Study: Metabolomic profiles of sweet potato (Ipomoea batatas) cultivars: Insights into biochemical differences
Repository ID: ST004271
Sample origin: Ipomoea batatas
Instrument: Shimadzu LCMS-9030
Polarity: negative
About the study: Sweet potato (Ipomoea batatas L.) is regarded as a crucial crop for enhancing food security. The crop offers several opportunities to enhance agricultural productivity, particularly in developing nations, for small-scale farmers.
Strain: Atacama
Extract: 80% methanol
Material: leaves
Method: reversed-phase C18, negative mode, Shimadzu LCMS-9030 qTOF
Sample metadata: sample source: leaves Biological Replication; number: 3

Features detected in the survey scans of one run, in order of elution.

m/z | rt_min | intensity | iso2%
404.1621 | 8.58 | 1.3e3 | -
650.4596 | 8.59 | 2.4e3 | -
708.4673 | 8.59 | 1.8e3 | -
396.8921 | 8.59 | 1.4e3 | -
841.5035 | 8.59 | 9.9e2 | -
402.1642 | 8.59 | 2.6e3 | -
651.4614 | 8.60 | 1.6e3 | -
248.9606 | 8.60 | 1.0e3 | -
478.3029 | 8.62 | 2.4e3 | -
423.3487 | 8.67 | 3.6e3 | -
737.4979 | 8.69 | 2.8e3 | -
629.3865 | 8.69 | 9.8e2 | -
738.5006 | 8.72 | 1.0e3 | -
968.3964 | 8.72 | 9.7e2 | -
767.5334 | 8.73 | 1.3e3 | -
998.3743 | 8.73 | 1.3e3 | -
960.3988 | 8.73 | 1.1e3 | -
964.3950 | 8.74 | 2.4e3 | -
962.3974 | 8.74 | 2.5e3 | -
966.3935 | 8.75 | 2.0e3 | -
968.3910 | 8.75 | 1.1e3 | -
515.3546 | 8.77 | 2.9e3 | -
341.3065 | 8.87 | 1.1e3 | -
823.5501 | 8.90 | 1.8e3 | -
814.5164 | 8.90 | 1.0e3 | -
605.2785 | 8.91 | 1.7e3 | -
813.5135 | 8.91 | 1.8e3 | -
812.5188 | 8.93 | 1.9e3 | -
811.5155 | 8.94 | 3.5e3 | -
409.2060 | 8.96 | 1.4e3 | -
692.4393 | 8.99 | 3.2e3 | -
693.4489 | 9.00 | 1.9e3 | -
431.3178 | 9.03 | 3.6e3 | -
817.5164 | 9.13 | 3.5e3 | -
765.5179 | 9.13 | 3.6e3 | -
766.5219 | 9.15 | 1.9e3 | -
818.5197 | 9.16 | 2.1e3 | -
777.4705 | 9.17 | 2.1e3 | -
697.4761 | 9.18 | 2.1e3 | -
842.6382 | 9.22 | 1.2e3 | -
145.9267 | 9.24 | 1.0e3 | -
711.4898 | 9.26 | 3.2e3 | -
619.4230 | 9.33 | 1.2e3 | -
609.3940 | 9.34 | 1.4e3 | -
423.3097 | 9.42 | 1.6e3 | -
952.5874 | 9.43 | 1.3e3 | -
915.6055 | 9.44 | 1.4e3 | -
963.6198 | 9.44 | 1.8e3 | -
951.5835 | 9.44 | 2.4e3 | -
145.9272 | 9.44 | 1.1e3 | -
953.5840 | 9.46 | 1.4e3 | -
747.5086 | 9.52 | 1.8e3 | -
842.4755 | 9.52 | 1.4e3 | -
710.5235 | 9.53 | 1.1e3 | -
746.5002 | 9.53 | 2.3e3 | -
748.5026 | 9.54 | 1.3e3 | -
607.4225 | 9.56 | 1.1e3 | -
597.3936 | 9.58 | 1.2e3 | -
549.3859 | 9.61 | 1.1e3 | -
791.5337 | 9.61 | 1.2e3 | -
451.3800 | 9.64 | 1.2e3 | -
841.5051 | 9.66 | 1.6e3 | -
411.2215 | 9.66 | 1.1e3 | -
840.5040 | 9.71 | 3.6e3 | -
888.6803 | 9.72 | 1.2e3 | -
776.5553 | 9.77 | 1.3e3 | -
766.5258 | 9.77 | 1.0e3 | -
785.5398 | 9.79 | 9.9e2 | -
841.5059 | 9.84 | 1.0e3 | -
698.5952 | 9.85 | 1.3e3 | -
836.5310 | 9.86 | 1.1e3 | -
145.9266 | 9.86 | 1.1e3 | -
835.5275 | 9.87 | 3.4e3 | -
901.5083 | 9.91 | 1.8e3 | -
685.4736 | 9.92 | 3.2e3 | -
145.9290 | 9.94 | 1.2e3 | -
145.9271 | 9.94 | 1.1e3 | -
752.4584 | 9.97 | 1.0e3 | -
918.5639 | 10.05 | 1.6e3 | -
675.3584 | 10.06 | 1.1e3 | -
822.5891 | 10.06 | 3.2e3 | -
611.4098 | 10.06 | 3.0e3 | 43
833.6215 | 10.06 | 2.2e3 | -
621.4387 | 10.06 | 2.2e3 | -
112.9852 | 10.06 | 2.2e3 | -
797.5439 | 10.07 | 3.1e3 | -
787.6153 | 10.07 | 1.0e3 | -
786.6121 | 10.08 | 1.8e3 | -
751.4548 | 10.08 | 2.0e3 | -
787.5150 | 10.08 | 1.2e3 | -
832.6177 | 10.09 | 4.3e3 | -
823.5922 | 10.09 | 1.6e3 | -
824.5883 | 10.10 | 1.4e3 | -
855.5050 | 10.10 | 1.6e3 | -
935.5762 | 10.17 | 3.0e3 | -
974.5555 | 10.17 | 2.2e3 | -
698.5961 | 10.20 | 9.8e2 | -
688.5661 | 10.21 | 1.1e3 | -
585.3304 | 10.23 | 1.5e3 | -
767.5328 | 10.26 | 1.2e3 | -
248.9605 | 10.28 | 9.9e2 | -
712.3882 | 10.34 | 1.1e3 | -
795.4614 | 10.34 | 1.1e3 | -
811.4567 | 10.35 | 1.1e3 | -
827.5354 | 10.36 | 3.1e3 | -
817.5086 | 10.36 | 1.4e3 | -
842.4953 | 10.36 | 1.3e3 | -
809.5382 | 10.36 | 1.1e3 | -
830.4749 | 10.36 | 3.9e3 | -
878.5025 | 10.36 | 1.1e3 | -
816.5024 | 10.37 | 2.0e3 | -
813.4666 | 10.37 | 1.8e3 | -
752.5188 | 10.37 | 1.8e3 | -
894.5188 | 10.37 | 1.1e3 | -
794.5206 | 10.37 | 2.7e3 | -
828.5385 | 10.37 | 1.3e3 | -
714.5453 | 10.38 | 3.1e3 | -
775.5350 | 10.38 | 1.8e3 | -
832.4796 | 10.38 | 1.2e3 | -
145.9275 | 10.38 | 9.8e2 | -
808.5361 | 10.38 | 2.0e3 | -
795.5244 | 10.38 | 1.3e3 | -
818.5039 | 10.39 | 1.1e3 | -
852.6204 | 10.39 | 1.0e3 | -
850.6200 | 10.41 | 1.8e3 | -
860.6485 | 10.41 | 3.2e3 | -
814.6430 | 10.42 | 1.4e3 | -
814.4667 | 10.43 | 1.0e3 | -
851.6236 | 10.43 | 1.0e3 | -
758.7302 | 10.43 | 1.2e3 | -
812.4636 | 10.46 | 3.0e3 | -
739.5129 | 10.47 | 2.7e3 | -
824.5623 | 10.54 | 1.4e3 | -
145.9264 | 10.57 | 1.2e3 | -
823.5595 | 10.57 | 2.3e3 | -
819.5272 | 10.62 | 2.3e3 | -
697.4803 | 10.70 | 1.0e3 | -
193.0506 | 10.73 | 9.6e2 | -
768.5364 | 10.77 | 1.5e3 | -
761.4392 | 10.79 | 1.7e3 | -
767.5331 | 10.80 | 2.5e3 | -
823.5597 | 10.82 | 1.3e3 | -
977.5993 | 10.85 | 1.0e3 | -
987.6287 | 10.86 | 3.4e3 | -
988.6320 | 10.87 | 2.2e3 | -
383.3536 | 10.89 | 3.4e3 | -
711.4896 | 10.90 | 2.6e3 | -
989.6343 | 10.91 | 9.7e2 | -
670.4556 | 10.92 | 1.0e3 | -
777.4708 | 10.94 | 1.7e3 | -
784.5595 | 10.95 | 2.2e3 | -
883.4880 | 10.97 | 2.0e3 | -
785.5602 | 10.97 | 1.2e3 | -
774.5316 | 10.97 | 1.3e3 | -
818.5059 | 11.01 | 1.7e3 | -
819.5250 | 11.02 | 1.8e3 | -
667.4359 | 11.02 | 1.1e3 | -
681.4516 | 11.03 | 1.4e3 | -
793.5161 | 11.06 | 2.6e3 | -
884.4915 | 11.06 | 1.3e3 | -
983.5976 | 11.07 | 1.3e3 | -
671.4659 | 11.07 | 9.7e2 | -
708.4708 | 11.08 | 2.8e3 | -
984.6013 | 11.09 | 1.0e3 | -
742.5489 | 11.10 | 1.1e3 | -
136.8915 | 11.15 | 1.6e3 | -
197.8078 | 11.21 | 1.3e3 | -
174.9560 | 11.34 | 2.1e3 | -
170.8330 | 11.39 | 1.4e3 | -
172.8307 | 11.39 | 1.3e3 | -
236.9789 | 11.41 | 1.1e3 | -
510.9629 | 11.42 | 1.4e3 | -
243.9868 | 11.43 | 2.1e3 | -
219.8455 | 11.43 | 1.2e3 | -
255.8227 | 11.44 | 1.1e3 | -
168.8359 | 11.44 | 1.1e3 | -
195.8108 | 11.46 | 9.9e2 | -
207.8366 | 11.46 | 2.6e3 | -
160.8419 | 11.47 | 3.2e3 | -
162.8389 | 11.47 | 2.7e3 | -
209.8340 | 11.47 | 1.0e3 | -
164.8361 | 11.48 | 9.7e2 | -
205.8396 | 11.49 | 2.5e3 | -
201.8894 | 11.50 | 1.2e3 | -
326.9038 | 11.52 | 1.1e3 | -
159.8598 | 11.52 | 9.9e2 | -
217.8655 | 11.53 | 1.7e3 | -
338.8619 | 11.53 | 1.5e3 | -
161.8497 | 11.53 | 1.0e3 | -
125.8729 | 11.53 | 1.5e3 | -
221.9468 | 11.53 | 3.6e3 | -
258.9160 | 11.53 | 2.2e3 | -
157.8629 | 11.55 | 1.4e3 | -
406.8587 | 11.56 | 1.0e3 | -
215.8686 | 11.56 | 2.8e3 | -
335.8626 | 11.57 | 2.0e3 | -
340.8336 | 11.57 | 1.3e3 | -
126.8806 | 11.59 | 1.1e3 | -
178.9777 | 11.60 | 1.0e3 | -
170.8706 | 11.60 | 1.8e3 | -
136.9094 | 11.61 | 1.6e3 | -
135.9017 | 11.61 | 1.0e3 | -
342.8206 | 11.61 | 2.3e3 | -
102.9483 | 11.61 | 1.3e3 | -
404.8467 | 11.62 | 1.7e3 | -
482.7904 | 11.62 | 1.5e3 | -
318.7987 | 11.62 | 1.6e3 | -
455.7960 | 11.62 | 1.1e3 | -
177.9567 | 11.63 | 1.1e3 | -
322.8799 | 11.63 | 2.1e3 | -
264.8746 | 11.63 | 1.2e3 | -
182.8967 | 11.63 | 1.1e3 | -
470.8269 | 11.63 | 9.9e2 | -
496.7891 | 11.63 | 9.7e2 | -
328.8288 | 11.64 | 1.8e3 | -
172.8676 | 11.64 | 1.1e3 | -
309.8652 | 11.64 | 9.9e2 | -
338.8645 | 11.64 | 2.6e3 | -
406.8574 | 11.64 | 1.1e3 | -
453.7873 | 11.65 | 2.4e3 | -
316.8016 | 11.65 | 2.1e3 | -
349.8672 | 11.65 | 1.0e3 | -
326.8303 | 11.65 | 4.3e3 | -
395.7814 | 11.65 | 1.1e3 | -
225.8971 | 11.65 | 2.0e3 | -
211.9181 | 11.65 | 1.6e3 | -
334.8637 | 11.66 | 1.7e3 | -
337.8615 | 11.66 | 1.5e3 | -
352.8540 | 11.66 | 1.9e3 | -
484.8013 | 11.66 | 1.7e3 | -
472.8341 | 11.66 | 1.4e3 | -
476.7756 | 11.66 | 1.3e3 | -
297.8281 | 11.66 | 1.0e3 | -
498.7847 | 11.67 | 3.0e3 | -
132.8675 | 11.67 | 2.1e3 | -
196.8870 | 11.67 | 2.3e3 | -
320.8863 | 11.67 | 1.6e3 | -
188.9331 | 11.67 | 1.2e3 | -
134.8650 | 11.68 | 2.6e3 | -
554.7202 | 11.68 | 1.4e3 | -
424.7845 | 11.68 | 1.6e3 | -
231.9318 | 11.68 | 1.2e3 | -
262.8587 | 11.68 | 1.1e3 | -
420.8417 | 11.68 | 1.1e3 | -
521.7746 | 11.69 | 1.5e3 | -
414.7558 | 11.69 | 1.0e3 | -
492.7719 | 11.70 | 1.4e3 | -
312.8518 | 11.70 | 1.2e3 | -
180.8994 | 11.70 | 3.0e3 | -
410.8068 | 11.70 | 1.5e3 | -
386.8421 | 11.71 | 2.1e3 | -
502.7625 | 11.71 | 1.0e3 | -
298.8349 | 11.72 | 1.6e3 | -
264.8749 | 11.72 | 1.1e3 | -
136.8625 | 11.73 | 1.2e3 | -
340.8355 | 11.74 | 1.8e3 | -
309.8619 | 11.77 | 1.2e3 | -
424.8187 | 11.80 | 1.1e3 | -
410.8054 | 11.82 | 9.8e2 | -
375.8438 | 11.86 | 1.7e3 | -
338.8649 | 11.88 | 1.4e3 | -
241.8887 | 11.89 | 1.0e3 | -
392.7813 | 11.99 | 1.1e3 | -
